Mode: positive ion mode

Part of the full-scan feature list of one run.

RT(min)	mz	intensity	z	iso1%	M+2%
17.48	753.397	1.7e2	-	-	-
17.48	613.478	1.2e2	-	-	-
17.48	1001.473	1.1e2	1	52	-
17.48	773.475	1.0e2	-	-	-
17.48	933.490	8.5e1	1	62	-
17.48	833.460	8.3e1	-	-	-
17.49	616.577	7.0e1	-	-	-
17.50	632.601	9.1e1	1	55	-
17.50	624.628	7.8e1	1	50	-
17.51	566.558	1.1e2	1	51	-
17.52	622.621	9.2e1	-	-	-
17.52	554.559	7.6e1	-	-	-
17.53	634.621	1.1e2	-	-	-
17.54	536.513	8.2e1	-	-	-
17.54	568.568	7.7e1	-	-	-
17.54	602.557	7.2e1	-	-	-
17.55	538.525	9.4e1	1	46	-
17.55	632.613	9.3e1	-	-	-
17.55	604.579	8.7e1	-	-	-
17.55	576.539	8.0e1	-	-	-
17.55	660.636	7.9e1	-	-	-
17.57	552.547	8.5e1	-	-	-
17.59	265.964	7.1e1	-	-	-
17.60	146.981	1.1e2	-	-	-
17.63	226.950	3.4e2	-	-	-
17.63	770.843	1.5e2	-	-	-
17.63	1042.794	7.5e1	-	-	-
17.65	702.859	1.6e2	-	-	-
17.65	634.871	1.5e2	-	-	-
17.65	566.886	1.5e2	-	-	-
17.65	498.898	1.5e2	-	-	-
17.66	430.911	2.5e2	-	-	-
17.66	906.818	1.0e2	-	-	-
17.66	974.811	9.2e1	-	-	-
17.66	648.640	8.3e1	-	-	-
17.66	362.926	1.3e2	-	-	-
17.66	974.801	8.1e1	1	30	-
17.67	838.831	1.2e2	-	-	-
17.67	662.652	7.3e1	1	47	-
17.69	580.578	1.0e2	-	-	-
